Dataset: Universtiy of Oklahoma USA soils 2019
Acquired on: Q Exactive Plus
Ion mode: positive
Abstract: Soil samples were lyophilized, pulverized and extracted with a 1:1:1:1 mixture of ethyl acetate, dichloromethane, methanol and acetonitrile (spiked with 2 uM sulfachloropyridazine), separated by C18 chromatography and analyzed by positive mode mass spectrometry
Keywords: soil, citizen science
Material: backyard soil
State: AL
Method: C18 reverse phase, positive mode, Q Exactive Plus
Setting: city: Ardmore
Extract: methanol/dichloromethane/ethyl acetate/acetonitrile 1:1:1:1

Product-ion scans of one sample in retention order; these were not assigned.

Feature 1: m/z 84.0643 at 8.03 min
mz,intensity
56.0502,100
67.0548,5

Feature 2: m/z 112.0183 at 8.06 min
mz,intensity
89.0024,100
98.0076,46
112.0181,27
88.0047,9
79.9972,5
101.0115,3
70.0658,3
77.0131,3
84.0810,2
107.0124,2
71.8942,2
100.0143,2
97.0103,2
95.0241,2
71.9406,1
56.9936,1

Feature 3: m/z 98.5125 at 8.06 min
mz,intensity
56.9654,100
57.0454,69
70.0656,22
56.0502,21

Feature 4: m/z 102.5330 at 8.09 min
mz,intensity
56.9655,100
79.0184,43
88.0235,24
70.0131,11
60.0450,3
59.0611,3
100.0343,2
61.0402,2

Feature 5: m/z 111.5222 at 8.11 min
mz,intensity
88.0047,100
97.0099,74
89.0023,44
98.0076,28
106.0150,4
70.0657,4
78.9990,4
80.9831,3

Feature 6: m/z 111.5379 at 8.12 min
mz,intensity
88.0047,100
89.0023,65
97.0099,54
98.0076,51
70.9922,4
61.9347,3

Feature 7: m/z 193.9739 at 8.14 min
mz,intensity
135.0439,100
58.0658,26
107.0493,19
176.0699,2
87.0922,1

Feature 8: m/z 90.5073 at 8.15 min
mz,intensity
72.0813,100

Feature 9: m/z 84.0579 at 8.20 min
mz,intensity
84.0559,100
56.0502,70
67.0548,3
61.9495,3

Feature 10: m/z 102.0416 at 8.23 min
mz,intensity
56.9655,100
79.0183,49
88.0235,24
70.0132,12
69.8837,10
74.0970,2
97.9916,2
60.0643,1
52.9407,1
59.0611,1
78.0969,1

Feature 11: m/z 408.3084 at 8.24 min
mz,intensity
250.1777,100
81.0190,89
94.0266,52
221.1746,31
266.1718,29
178.1209,13
236.1629,12
130.0649,9
406.2936,7
297.7556,7
150.0884,6
403.1396,6

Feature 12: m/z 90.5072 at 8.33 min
mz,intensity
72.0813,100
53.9185,4

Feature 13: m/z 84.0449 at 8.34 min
mz,intensity
84.0448,100
56.0502,25

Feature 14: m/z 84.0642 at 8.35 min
mz,intensity
56.0502,100
78.8984,5

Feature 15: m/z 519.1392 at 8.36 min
mz,intensity
299.0611,100
91.0578,52
167.0553,45
73.0473,30
149.0449,30
344.9756,26
283.0303,20
415.0342,16
114.0736,15
266.9994,15
281.0493,14
225.0429,12
359.0275,11
190.0709,7
367.9913,7
223.0638,4
322.0784,4
239.0949,4
324.8686,2
365.6504,2
75.0266,2
128.8889,2
267.8171,2

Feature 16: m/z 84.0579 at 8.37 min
mz,intensity
84.0560,100
56.0502,69
57.0535,3
73.9976,3

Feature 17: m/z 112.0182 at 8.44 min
mz,intensity
89.0023,100
98.0075,74
112.0180,40
69.9070,8
88.0047,6
97.0098,6
79.9970,6
100.0125,5
101.0110,5
70.0658,4
95.0240,2
69.9029,2
107.0127,2
59.9308,2
58.9065,1

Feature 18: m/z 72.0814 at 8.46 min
mz,intensity
72.0813,100
55.0549,44
57.0579,11
55.0185,2
56.0501,2

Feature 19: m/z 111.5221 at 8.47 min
mz,intensity
88.0046,100
97.0098,56
89.0023,53
98.0076,29
70.0657,13
78.9994,4
100.0135,3
57.9356,2
71.0601,2
71.0567,2
98.9617,2
70.0406,2
70.0295,1
104.0159,1
79.9730,1

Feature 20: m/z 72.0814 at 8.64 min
mz,intensity
72.0813,100
55.0550,44
57.0581,10
55.0187,3
65.0974,1
66.0774,1

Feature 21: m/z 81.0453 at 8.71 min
mz,intensity
54.0346,100
81.0453,97
79.0549,9
75.9625,4

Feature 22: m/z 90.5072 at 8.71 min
mz,intensity
72.0813,100
80.9336,3

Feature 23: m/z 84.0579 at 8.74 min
mz,intensity
84.0560,100
56.0502,54
57.0535,14
79.9564,2

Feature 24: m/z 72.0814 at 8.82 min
mz,intensity
72.0813,100
55.0550,42
57.0580,13
55.0185,5
53.0394,2
56.0503,1

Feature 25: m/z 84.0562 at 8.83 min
mz,intensity
84.0560,100
56.0502,43
57.0535,25
71.8928,4
67.0548,4

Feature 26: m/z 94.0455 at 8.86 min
mz,intensity
71.0296,100
62.0245,12
80.0350,8

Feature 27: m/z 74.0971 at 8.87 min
mz,intensity
74.0969,100
56.0502,12
57.0705,2
57.0341,2

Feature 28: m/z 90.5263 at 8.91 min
mz,intensity
72.0813,100
71.3915,7
71.3881,6
59.4367,6
63.2496,5
50.1674,5
55.6868,4

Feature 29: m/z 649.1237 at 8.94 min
mz,intensity
69.9191,100
649.1241,62
631.3419,21
241.1075,20
223.0965,16
205.0862,16
258.9933,13
443.2563,12

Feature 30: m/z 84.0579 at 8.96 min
mz,intensity
84.0560,100
56.0502,49
57.0535,38
67.0549,2

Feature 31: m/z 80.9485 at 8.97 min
mz,intensity
54.0346,100
80.9483,15
79.0547,12

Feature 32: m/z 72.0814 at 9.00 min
mz,intensity
72.0813,100
55.0549,38
57.0580,13
56.0502,2
53.0394,2
55.0185,1

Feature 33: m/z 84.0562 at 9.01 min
mz,intensity
84.0560,100
56.0502,54
57.0536,38
65.0150,2

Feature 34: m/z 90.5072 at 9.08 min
mz,intensity
72.0813,100
65.0392,5
72.0449,4

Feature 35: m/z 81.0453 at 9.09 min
mz,intensity
54.0346,100
81.0452,68
79.0547,9
53.0392,3
53.9982,3

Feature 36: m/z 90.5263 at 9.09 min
mz,intensity
72.0813,100
71.8769,6
65.0394,5

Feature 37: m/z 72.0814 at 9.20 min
mz,intensity
72.0813,100
55.0549,42
57.0580,13
55.0186,3
53.0393,1
56.0501,1
54.0345,1

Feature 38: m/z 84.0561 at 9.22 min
mz,intensity
57.0535,100
84.0561,98
56.0502,75
57.0474,15
67.0296,3
69.0580,1

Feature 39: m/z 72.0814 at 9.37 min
mz,intensity
72.0813,100
55.0549,43
57.0580,12
55.0186,3
56.0502,1
54.0345,1
53.0394,1

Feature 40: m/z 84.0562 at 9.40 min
mz,intensity
57.0535,100
56.0502,62
84.0562,55
67.0549,1
